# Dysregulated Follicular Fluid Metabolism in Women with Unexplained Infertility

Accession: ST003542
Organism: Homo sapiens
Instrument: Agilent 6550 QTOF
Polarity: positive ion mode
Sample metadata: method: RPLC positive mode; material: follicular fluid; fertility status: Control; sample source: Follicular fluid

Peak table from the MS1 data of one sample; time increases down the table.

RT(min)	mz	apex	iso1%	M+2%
9.48	810.546	1.4e4	47	-
9.48	494.353	1.3e4	34	-
9.48	698.350	1.1e4	40	-
9.48	487.332	1.1e4	-	-
9.48	463.334	8.0e3	49	-
9.48	584.466	7.7e3	39	-
9.48	461.315	6.2e3	-	-
9.48	642.473	5.7e3	-	-
9.48	421.324	5.4e3	-	-
9.48	530.432	4.2e3	-	-
9.48	542.831	4.0e3	-	-
9.48	358.224	3.7e3	-	-
9.48	746.549	3.5e3	-	-
9.48	138.053	3.5e3	-	-
9.48	446.376	3.4e3	-	-
9.48	443.307	3.4e3	-	-
9.48	377.299	3.4e3	-	-
9.48	432.397	3.3e3	-	-
9.48	313.160	3.2e3	-	-
9.48	363.283	3.2e3	-	-
9.48	372.340	3.0e3	-	-
9.48	449.318	3.0e3	-	-
9.48	405.294	2.9e3	-	-
9.48	299.231	2.9e3	-	-
9.48	273.217	2.8e3	-	-
9.48	349.304	2.8e3	-	-
9.48	668.302	2.7e3	-	-
9.48	471.302	2.7e3	-	-
9.48	117.069	2.5e3	-	-
9.48	675.272	2.5e3	-	-
9.48	385.303	2.4e3	-	-
9.48	342.259	2.4e3	-	-
9.55	529.324	1.3e4	56	-
9.55	332.326	7.6e3	-	-
9.55	590.369	4.6e3	-	-
9.55	686.497	4.1e3	-	-
9.55	109.063	3.7e3	-	-
9.55	906.493	3.7e3	-	-
9.55	419.301	3.2e3	-	-
9.55	379.247	3.0e3	-	-
9.55	453.355	3.0e3	-	-
9.55	351.283	2.7e3	-	-
9.55	430.376	2.7e3	-	-
9.55	370.079	2.0e3	-	-
9.60	400.372	9.8e3	38	-
9.60	854.572	9.2e3	45	-
9.60	466.324	8.0e3	-	-
9.60	598.286	6.1e3	-	-
9.60	535.347	6.0e3	56	-
9.60	628.490	5.8e3	-	-
9.60	528.414	5.3e3	-	-
9.60	791.001	5.3e3	90	-
9.60	310.679	5.0e3	-	-
9.60	608.314	4.2e3	-	-
9.60	568.467	3.3e3	-	-
9.60	433.235	2.8e3	-	-
9.64	598.378	5.9e3	52	-
9.64	273.108	4.4e3	-	-
9.64	428.312	3.9e3	-	-
9.64	355.222	3.1e3	-	-
9.64	730.525	2.9e3	-	-
9.64	246.238	2.8e3	-	-
9.64	312.357	2.7e3	-	-
9.71	281.659	1.4e4	29	-
9.71	805.015	1.1e4	87	-
9.71	534.383	9.3e3	-	-
9.71	333.273	7.6e3	-	-
9.71	454.382	7.4e3	-	-
9.71	342.367	6.6e3	-	-
9.71	898.597	6.3e3	55	-
9.71	564.376	5.9e3	-	-
9.71	340.316	5.3e3	-	-
9.71	838.483	5.2e3	53	-
9.71	311.182	4.5e3	-	-
9.71	672.515	4.1e3	-	-
9.71	460.810	4.0e3	-	-
9.71	334.306	3.9e3	-	-
9.71	441.292	3.6e3	-	-
9.71	810.454	3.6e3	-	-
9.71	934.524	3.4e3	-	-
9.71	293.279	3.4e3	-	-
9.71	311.228	3.1e3	-	-
9.71	329.169	3.1e3	-	-
9.71	325.213	2.5e3	-	-
9.77	365.299	1.1e4	-	-
9.77	359.306	1.1e4	-	-
9.77	228.192	9.1e3	-	-
9.77	467.367	8.8e3	-	-
9.77	423.339	7.8e3	-	-
9.77	604.303	6.7e3	-	-
9.77	445.323	5.1e3	-	-
9.77	475.329	5.1e3	-	-
9.77	513.351	5.0e3	-	-
9.77	427.313	3.9e3	-	-
9.77	365.333	3.8e3	-	-
9.77	565.389	3.3e3	-	-
9.77	462.358	3.3e3	-	-
9.77	716.542	3.1e3	-	-
9.77	499.409	3.1e3	-	-
9.77	173.129	2.4e3	-	-
9.81	336.321	1.5e4	32	-
9.81	512.421	1.5e4	-	-
9.81	489.348	1.4e4	35	-
9.81	535.390	1.3e4	-	-
9.81	325.306	1.2e4	-	-
9.81	474.307	1.1e4	-	-
9.81	377.334	7.9e3	-	-
9.81	532.364	7.7e3	-	-
9.81	486.443	6.8e3	-	-
9.81	822.452	6.6e3	50	-
9.81	405.331	6.1e3	-	-
9.81	279.155	5.3e3	-	-
9.81	477.347	5.2e3	-	-
9.81	319.294	5.1e3	-	-
9.81	500.422	5.0e3	-	-
9.81	283.262	4.9e3	-	-
9.81	393.291	4.1e3	-	-
9.81	600.393	4.0e3	-	-
9.81	942.622	3.9e3	-	-
9.81	135.078	3.7e3	-	-
9.81	324.321	3.3e3	-	-
9.81	430.330	3.2e3	-	-
9.81	193.155	3.1e3	-	-
9.86	437.351	1.5e4	31	-
9.86	951.520	1.4e4	58	-
9.86	326.373	1.2e4	-	-
9.86	149.021	1.1e4	-	-
9.86	493.382	8.8e3	-	-
9.86	533.372	7.2e3	-	-
9.86	850.483	6.9e3	62	-
9.86	551.440	6.2e3	-	-
9.86	861.483	4.9e3	-	-
9.86	121.026	4.4e3	-	-
9.86	411.317	3.8e3	-	-
9.86	113.131	3.5e3	-	-
9.86	291.227	3.0e3	-	-
9.91	359.290	1.2e4	-	-
9.91	535.445	7.4e3	-	-
9.91	599.803	5.5e3	-	-
9.91	938.533	3.2e3	-	-
9.99	370.398	1.5e4	-	-
9.99	525.174	1.4e4	-	-
9.99	695.342	1.3e4	-	-
9.99	675.252	1.1e4	36	-
9.99	656.801	1.1e4	71	-
9.99	986.484	9.6e3	115	-
9.99	988.962	9.2e3	120	-
9.99	368.346	7.5e3	-	-
9.99	716.338	7.4e3	-	-
9.99	717.328	6.0e3	-	-
9.99	977.926	5.7e3	-	-
10.02	537.407	1.3e4	-	-
10.02	469.323	1.0e4	-	-
10.02	752.395	6.8e3	-	-
10.02	680.341	4.9e3	-	-
10.02	576.391	4.5e3	-	-
10.02	643.284	4.5e3	-	-
10.02	577.395	3.9e3	-	-
10.07	515.363	9.1e3	-	-
10.07	268.259	6.5e3	-	-
10.07	254.245	6.4e3	-	-
10.07	296.290	5.1e3	-	-
10.07	557.373	3.8e3	-	-
10.12	518.380	1.6e4	-	-
10.12	541.379	1.6e4	40	-
10.12	723.578	1.5e4	47	-
10.12	554.432	1.4e4	-	-
10.12	473.353	1.4e4	-	-
10.12	664.350	1.2e4	-	-
10.12	471.338	1.1e4	-	-
10.12	413.334	8.4e3	-	-
10.12	459.338	8.3e3	-	-
10.12	763.387	8.1e3	51	-
10.12	559.388	7.6e3	-	-
10.12	694.354	5.8e3	-	-
10.12	413.297	5.7e3	-	-
10.12	240.229	4.8e3	-	-
10.12	347.288	4.4e3	-	-
10.12	395.343	4.2e3	-	-
10.16	584.304	1.5e4	-	-
10.16	401.337	1.5e4	-	-
10.16	495.400	1.5e4	-	-
10.16	514.439	1.5e4	-	-
10.16	115.052	1.2e4	-	-
10.16	389.335	1.2e4	-	-
10.16	459.375	1.2e4	-	-
10.16	445.361	1.2e4	41	-
10.16	397.341	1.1e4	-	-
10.16	488.452	1.0e4	-	-
10.16	473.312	9.6e3	-	-
10.16	574.378	9.0e3	-	-
10.16	823.593	8.8e3	-	-
10.16	543.319	8.7e3	-	-
10.16	526.436	8.6e3	-	-
10.16	494.411	8.6e3	-	-
10.16	409.363	8.5e3	-	-
10.16	367.333	8.2e3	-	-
10.16	482.410	7.9e3	-	-
10.16	381.308	7.2e3	-	-
10.16	499.363	7.1e3	-	-
10.16	424.408	7.0e3	-	-
10.16	441.365	6.6e3	-	-
10.16	379.283	6.5e3	-	-
10.16	652.350	6.2e3	-	-
10.16	443.343	5.6e3	-	-
10.16	426.367	5.5e3	-	-
10.16	950.534	5.4e3	-	-
10.16	529.522	5.2e3	-	-
10.16	311.294	5.0e3	-	-
10.16	381.366	4.9e3	-	-
10.16	395.429	4.8e3	-	-
10.16	629.430	4.7e3	-	-
10.21	461.355	1.3e4	37	-
10.21	631.443	1.2e4	45	-
10.21	485.390	1.1e4	-	-
10.21	395.381	1.1e4	-	-
10.21	181.155	1.0e4	-	-
10.21	658.547	9.1e3	-	-
10.21	748.385	8.4e3	-	-
10.21	443.384	7.6e3	-	-
10.21	387.320	7.6e3	-	-
10.21	607.447	7.4e3	-	-
10.21	486.402	7.2e3	-	-
10.21	746.370	7.1e3	-	-
10.21	389.370	7.1e3	-	-
10.21	377.371	6.8e3	-	-
10.21	293.206	6.8e3	-	-
10.21	474.443	6.4e3	-	-
10.21	199.166	5.9e3	-	-
10.21	455.342	5.3e3	-	-
10.26	312.155	1.3e4	-	-
10.26	163.145	1.3e4	-	-
10.26	295.222	1.3e4	-	-
10.26	423.375	1.2e4	43	-
10.26	510.442	1.2e4	44	-
10.26	569.411	1.2e4	52	-
10.26	411.368	1.2e4	-	-
10.26	498.442	1.1e4	-	-
10.26	457.359	1.1e4	-	-
10.26	441.292	1.1e4	-	-
10.26	652.504	1.1e4	-	-
10.26	449.388	1.0e4	-	-
10.26	461.389	1.0e4	-	-
10.26	217.178	1.0e4	-	-
10.26	470.446	1.0e4	-	-
10.26	368.382	1.0e4	-	-
10.26	634.493	9.7e3	-	-
10.26	554.466	9.5e3	-	-
10.26	341.354	9.1e3	-	-
10.26	587.421	8.8e3	-	-
10.26	478.417	8.5e3	-	-
10.26	609.469	8.4e3	-	-
10.26	189.161	7.5e3	-	-
10.26	302.300	7.4e3	-	-
10.26	453.395	7.1e3	-	-
10.26	179.140	6.5e3	-	-
10.26	632.324	6.5e3	-	-
10.26	205.155	6.5e3	-	-
10.26	123.079	5.8e3	-	-
10.26	145.099	4.6e3	-	-
10.26	117.068	4.5e3	-	-
10.31	470.413	1.6e4	-	-
10.31	565.442	1.5e4	-	-
10.31	223.166	1.5e4	-	-
10.31	109.099	1.5e4	-	-
10.31	584.254	1.4e4	-	-
10.31	487.407	1.4e4	-	-
10.31	480.433	1.3e4	-	-
10.31	851.623	1.1e4	-	-
10.31	639.448	8.5e3	-	-
10.31	207.171	8.3e3	-	-
10.31	471.413	8.2e3	-	-
10.31	375.356	7.6e3	-	-
10.31	121.099	6.9e3	-	-
10.31	741.543	6.8e3	-	-
10.31	400.071	6.4e3	-	-
10.31	135.114	6.2e3	-	-
10.31	684.552	6.0e3	-	-
10.31	293.242	6.0e3	-	-
10.31	131.083	5.8e3	-	-
10.31	450.423	5.7e3	-	-
10.31	158.151	5.7e3	-	-
10.31	135.078	5.1e3	-	-
10.31	138.053	4.8e3	-	-
10.31	459.409	4.8e3	-	-
10.31	588.433	4.4e3	-	-
10.35	261.217	1.5e4	-	-
10.35	432.232	1.5e4	32	-
10.35	571.426	1.5e4	43	-
10.35	419.229	1.2e4	-	-
10.35	555.435	1.1e4	-	-
10.35	641.464	1.1e4	-	-
10.35	595.427	1.0e4	-	-
10.35	123.115	1.0e4	-	-
10.35	363.166	1.0e4	-	-
10.35	634.340	1.0e4	-	-
10.35	161.130	9.6e3	-	-
10.35	645.488	9.6e3	-	-
10.35	482.448	9.0e3	-	-
10.35	536.462	7.9e3	-	-
10.35	532.349	7.5e3	-	-
10.35	439.370	7.4e3	-	-
10.35	452.438	7.2e3	-	-
10.35	149.130	7.1e3	-	-
10.35	133.099	7.0e3	-	-
10.35	499.444	7.0e3	-	-
10.35	387.179	6.9e3	-	-
10.35	147.114	6.9e3	-	-
10.35	243.206	6.6e3	-	-
10.35	137.130	6.6e3	-	-
10.35	445.394	5.7e3	-	-
10.35	165.124	5.5e3	-	-
10.35	461.427	5.4e3	-	-
10.35	590.505	5.3e3	-	-
10.35	151.109	4.9e3	-	-
10.40	437.390	1.3e4	-	-
10.40	313.269	1.1e4	-	-
10.40	510.480	1.0e4	-	-
10.40	327.248	9.7e3	-	-
10.40	472.428	9.6e3	51	-
10.40	489.422	8.6e3	-	-
10.40	554.503	8.5e3	-	-
10.40	175.145	6.8e3	-	-
10.40	585.475	6.4e3	-	-
10.40	246.230	6.4e3	-	-
10.40	588.507	6.3e3	-	-
10.40	517.417	6.3e3	-	-
10.40	427.368	5.6e3	-	-
10.40	437.428	5.6e3	-	-
10.45	606.501	1.4e4	51	-
10.45	336.110	1.2e4	-	-
10.45	200.034	1.2e4	-	-
10.45	528.482	1.0e4	48	-
10.45	142.999	7.7e3	-	-
10.45	492.398	7.1e3	-	-
10.45	527.397	7.1e3	-	-
10.45	527.475	6.9e3	-	-
10.45	670.549	6.2e3	-	-
10.45	860.654	6.1e3	-	-
10.45	816.629	5.8e3	-	-
10.45	860.597	5.7e3	-	-
10.45	882.579	5.3e3	-	-
10.50	515.439	1.6e4	-	-
10.50	608.513	1.5e4	-	-
10.50	545.483	1.3e4	44	-
10.50	451.491	1.1e4	-	-
10.50	510.405	1.0e4	-	-
10.50	610.527	1.0e4	-	-
10.50	394.342	9.3e3	-	-
10.50	555.506	8.8e3	-	-
10.50	668.567	8.2e3	-	-
10.50	625.407	8.1e3	-	-
10.50	283.259	7.7e3	-	-
10.50	602.522	7.2e3	-	-
10.50	536.493	7.2e3	-	-
10.50	904.680	5.2e3	-	-
10.50	769.573	5.2e3	-	-
10.50	201.043	4.1e3	-	-
10.55	580.428	1.5e4	-	-
10.55	535.464	1.4e4	-	-
10.55	844.603	1.3e4	54	-
10.55	489.458	1.2e4	-	-
10.55	695.501	1.1e4	49	-
10.55	553.476	1.0e4	-	-
10.55	585.425	9.2e3	57	-
10.55	526.472	9.1e3	-	-
10.55	722.539	8.9e3	-	-
10.55	603.487	8.4e3	-	-
10.55	670.586	8.3e3	-	-
10.55	686.455	6.9e3	-	-
10.55	454.491	6.7e3	-	-
10.55	547.499	5.3e3	-	-
10.55	264.264	5.2e3	-	-
10.55	669.484	5.1e3	-	-
10.55	129.992	4.5e3	-	-
10.60	516.424	1.4e4	-	-
10.60	355.278	1.1e4	-	-
10.60	583.407	8.6e3	-	-
10.60	165.088	6.2e3	-	-
10.60	482.484	3.4e3	-	-
10.65	581.443	1.3e4	-	-
10.65	664.527	8.3e3	-	-
10.65	468.470	8.1e3	-	-
10.65	567.411	4.8e3	-	-
10.65	565.398	4.6e3	-	-
10.65	227.197	3.6e3	-	-
10.71	840.629	1.3e4	56	-
10.71	884.654	8.7e3	57	-
10.71	653.435	7.9e3	54	-
10.71	962.659	7.0e3	74	-
10.71	549.404	6.4e3	-	-
10.71	583.537	5.7e3	-	-
10.71	583.459	5.5e3	-	-
10.71	476.359	5.4e3	-	-
10.71	551.416	4.8e3	-	-
10.71	739.514	4.6e3	-	-
10.71	370.252	4.1e3	-	-
10.71	934.628	3.6e3	-	-
10.71	311.291	3.6e3	-	-
10.71	479.522	3.3e3	-	-
